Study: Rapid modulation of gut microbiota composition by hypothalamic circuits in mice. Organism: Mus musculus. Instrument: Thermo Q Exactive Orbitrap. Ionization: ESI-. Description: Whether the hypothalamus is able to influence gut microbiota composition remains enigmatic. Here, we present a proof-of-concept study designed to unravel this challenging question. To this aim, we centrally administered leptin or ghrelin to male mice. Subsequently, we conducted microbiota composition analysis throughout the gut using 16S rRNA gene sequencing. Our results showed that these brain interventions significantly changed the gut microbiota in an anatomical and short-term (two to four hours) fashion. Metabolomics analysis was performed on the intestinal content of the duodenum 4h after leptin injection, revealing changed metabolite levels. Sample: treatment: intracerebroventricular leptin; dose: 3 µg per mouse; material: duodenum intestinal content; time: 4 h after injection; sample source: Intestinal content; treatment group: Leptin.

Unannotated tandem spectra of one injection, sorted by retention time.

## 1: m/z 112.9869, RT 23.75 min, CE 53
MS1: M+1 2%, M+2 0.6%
pk 112.987 4
pk 91.989 2
pk 75.458 1
pk 68.996 100
pk 62.824 1

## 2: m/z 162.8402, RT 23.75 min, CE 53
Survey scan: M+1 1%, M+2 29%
pk 162.841 100
pk 113.935 7
pk 90.080 7
pk 61.989 22

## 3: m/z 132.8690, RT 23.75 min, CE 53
pk 132.869 100
pk 92.899 13
pk 92.093 14
pk 68.996 75

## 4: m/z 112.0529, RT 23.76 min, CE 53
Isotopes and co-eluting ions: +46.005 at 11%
pk 112.053 100
pk 91.989 20
pk 75.971 14
pk 61.031 13

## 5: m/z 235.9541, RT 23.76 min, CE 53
pk 114.981 8
pk 102.902 8
pk 91.991 8
pk 85.980 6
pk 72.007 7
pk 61.988 100

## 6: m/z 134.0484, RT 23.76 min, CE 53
pk 134.048 100
pk 116.926 41
pk 91.991 77
pk 78.941 42

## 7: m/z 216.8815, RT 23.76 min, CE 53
pk 188.896 11
pk 170.887 5
pk 124.893 71
pk 104.911 2
pk 91.991 3
pk 61.988 100

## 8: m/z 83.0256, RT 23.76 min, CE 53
pk 83.026 100
pk 67.278 23
pk 62.261 23
pk 57.023 26

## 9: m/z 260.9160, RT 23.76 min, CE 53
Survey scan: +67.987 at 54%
pk 124.956 52
pk 91.995 55
pk 91.990 100
pk 55.014 34

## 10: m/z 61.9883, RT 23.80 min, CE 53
pk 61.988 100

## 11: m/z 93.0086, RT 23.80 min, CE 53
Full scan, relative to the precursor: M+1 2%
pk 80.957 100
pk 65.014 91
pk 63.265 80
pk 56.443 76
pk 52.635 72

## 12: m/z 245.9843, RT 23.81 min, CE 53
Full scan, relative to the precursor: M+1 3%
pk 199.904 1
pk 91.922 2
pk 61.988 100

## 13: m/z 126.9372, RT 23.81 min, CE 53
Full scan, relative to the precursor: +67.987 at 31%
pk 91.992 10
pk 82.947 100
pk 64.983 8

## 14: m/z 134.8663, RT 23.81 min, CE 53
pk 134.867 100
pk 101.882 11
pk 92.026 46
pk 91.993 20
pk 91.989 14
pk 89.025 28
pk 65.014 19

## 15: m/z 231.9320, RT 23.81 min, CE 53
pk 65.885 23
pk 61.988 100
pk 53.962 20
pk 50.950 18

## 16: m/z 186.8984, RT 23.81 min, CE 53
pk 186.899 11
pk 146.834 11
pk 122.895 56
pk 100.973 10
pk 91.991 25
pk 84.876 10
pk 61.988 100

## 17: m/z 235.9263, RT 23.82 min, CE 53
pk 156.920 9
pk 91.993 16
pk 87.158 10
pk 72.540 7
pk 62.585 9
pk 61.988 100
pk 58.263 8
pk 56.636 8

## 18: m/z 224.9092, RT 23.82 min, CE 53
pk 104.930 70
pk 91.989 36
pk 87.926 59
pk 86.966 33
pk 61.988 100

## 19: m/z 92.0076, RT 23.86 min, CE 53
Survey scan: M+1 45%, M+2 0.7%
pk 88.954 93
pk 82.526 100
pk 72.086 93

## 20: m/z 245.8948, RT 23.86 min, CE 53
pk 207.217 1
pk 91.922 2
pk 61.988 100

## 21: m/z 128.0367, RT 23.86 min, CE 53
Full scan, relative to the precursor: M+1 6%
pk 128.037 100
pk 95.014 14
pk 91.991 18
pk 63.945 13

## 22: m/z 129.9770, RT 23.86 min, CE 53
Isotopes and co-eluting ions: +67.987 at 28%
pk 110.113 4
pk 91.988 3
pk 61.988 100
pk 51.937 2

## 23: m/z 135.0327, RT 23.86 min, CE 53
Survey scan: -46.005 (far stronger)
pk 135.033 77
pk 118.067 23
pk 92.026 100
pk 89.025 59
pk 66.010 21
pk 65.015 69

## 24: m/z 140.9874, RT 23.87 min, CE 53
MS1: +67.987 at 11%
pk 112.015 92
pk 108.647 90
pk 82.386 87
pk 70.586 100
pk 63.315 85

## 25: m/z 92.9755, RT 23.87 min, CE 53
pk 91.315 100
pk 61.453 79

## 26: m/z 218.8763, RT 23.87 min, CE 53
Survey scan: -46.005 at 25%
pk 181.120 8
pk 154.948 16
pk 152.112 6
pk 68.996 12
pk 66.944 7
pk 61.988 100

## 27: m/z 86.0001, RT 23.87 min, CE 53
pk 86.000 100
pk 78.477 37
pk 72.616 36
pk 70.348 33
pk 57.753 34

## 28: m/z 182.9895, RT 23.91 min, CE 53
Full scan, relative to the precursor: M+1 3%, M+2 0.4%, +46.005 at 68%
pk 112.987 25
pk 68.996 100

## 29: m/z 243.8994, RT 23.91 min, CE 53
pk 243.900 4
pk 197.907 2
pk 91.993 1
pk 89.927 5
pk 61.988 100

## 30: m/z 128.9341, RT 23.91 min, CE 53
pk 114.452 13
pk 91.990 26
pk 89.393 14
pk 84.944 100
pk 64.245 11
pk 56.471 11
pk 51.303 10

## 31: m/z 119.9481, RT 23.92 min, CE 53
pk 97.142 6
pk 97.135 6
pk 61.988 100
pk 60.138 5
pk 56.745 5
pk 55.462 4
pk 50.567 4

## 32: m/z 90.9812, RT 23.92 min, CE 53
pk 59.544 96
pk 55.084 97
pk 53.654 100

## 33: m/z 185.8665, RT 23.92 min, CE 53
pk 157.885 42
pk 139.874 54
pk 117.934 15
pk 90.998 16
pk 83.867 16
pk 61.988 100

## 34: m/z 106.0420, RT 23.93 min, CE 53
pk 78.270 100
pk 78.264 97
pk 53.869 86

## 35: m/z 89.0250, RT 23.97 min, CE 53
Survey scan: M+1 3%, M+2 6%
pk 89.025 100
pk 87.010 2
pk 73.002 2
pk 68.886 2

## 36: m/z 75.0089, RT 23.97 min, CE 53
pk 75.009 100
pk 65.653 9

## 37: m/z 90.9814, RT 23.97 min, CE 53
pk 76.756 94
pk 73.920 96
pk 66.376 100
pk 65.431 97
pk 63.499 94
pk 50.999 98

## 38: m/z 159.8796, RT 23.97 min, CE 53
pk 159.880 23
pk 141.870 48
pk 113.070 12
pk 91.989 11
pk 61.988 100

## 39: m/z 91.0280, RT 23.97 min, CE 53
pk 72.293 90
pk 70.790 100

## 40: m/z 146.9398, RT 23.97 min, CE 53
pk 61.988 100

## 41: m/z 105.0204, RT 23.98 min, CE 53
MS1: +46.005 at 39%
pk 91.992 17
pk 86.710 13
pk 75.093 12
pk 71.164 14
pk 68.416 12
pk 59.014 100

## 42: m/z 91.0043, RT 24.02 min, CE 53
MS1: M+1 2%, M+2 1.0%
pk 80.791 81
pk 79.027 88
pk 76.282 100
pk 67.484 88
pk 63.293 92
pk 55.161 78

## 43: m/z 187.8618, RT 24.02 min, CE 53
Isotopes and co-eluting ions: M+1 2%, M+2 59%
pk 187.862 6
pk 159.880 41
pk 141.869 61
pk 91.993 1
pk 61.988 100

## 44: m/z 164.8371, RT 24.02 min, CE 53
pk 164.838 100
pk 96.950 22
pk 70.347 23
pk 69.903 23
pk 67.275 22

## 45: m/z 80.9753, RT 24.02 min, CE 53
pk 53.150 100
pk 50.364 98

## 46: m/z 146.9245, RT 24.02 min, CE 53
pk 61.988 100

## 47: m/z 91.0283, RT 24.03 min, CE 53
pk 88.056 99
pk 84.078 100
pk 73.159 85
pk 67.269 92
pk 61.295 99

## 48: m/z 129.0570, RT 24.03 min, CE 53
pk 91.990 19
pk 84.944 100
pk 69.103 13
pk 61.981 13

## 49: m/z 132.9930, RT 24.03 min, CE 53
pk 68.996 100
pk 56.909 15
pk 50.959 17

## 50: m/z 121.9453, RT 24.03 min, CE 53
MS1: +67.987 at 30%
pk 94.031 40
pk 91.991 20
pk 66.035 17
pk 61.988 100

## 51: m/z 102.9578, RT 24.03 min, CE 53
pk 99.000 70
pk 86.007 69
pk 61.988 70
pk 59.014 100

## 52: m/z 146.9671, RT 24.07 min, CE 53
pk 61.988 100

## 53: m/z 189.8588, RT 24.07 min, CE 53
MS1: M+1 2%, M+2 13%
pk 189.859 6
pk 161.877 37
pk 143.867 57
pk 91.992 2
pk 76.081 1
pk 61.988 100

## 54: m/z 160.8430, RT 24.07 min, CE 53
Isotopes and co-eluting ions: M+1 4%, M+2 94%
pk 160.843 100
pk 102.429 5
pk 101.960 5
pk 91.991 8
pk 66.351 5
pk 61.626 4

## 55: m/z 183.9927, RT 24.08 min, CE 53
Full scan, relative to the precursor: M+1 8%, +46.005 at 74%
pk 147.023 10
pk 113.991 26
pk 69.999 60
pk 68.996 100
pk 57.976 13

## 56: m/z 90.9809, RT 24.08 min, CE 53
pk 75.937 92
pk 73.468 100
pk 56.504 93

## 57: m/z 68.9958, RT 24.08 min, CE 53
pk 66.612 100
pk 50.341 96

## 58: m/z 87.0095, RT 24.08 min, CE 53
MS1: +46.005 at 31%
pk 87.010 100
pk 80.451 57
pk 75.841 66
pk 65.751 53
pk 65.560 68
pk 62.413 61
pk 58.306 49
pk 57.041 49
pk 54.794 51

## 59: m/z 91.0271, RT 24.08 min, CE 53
pk 76.302 98
pk 54.613 100

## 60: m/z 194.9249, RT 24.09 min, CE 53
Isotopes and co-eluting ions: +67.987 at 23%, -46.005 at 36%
pk 158.847 57
pk 137.006 59
pk 121.109 56
pk 91.993 100
pk 88.899 53
pk 64.935 47
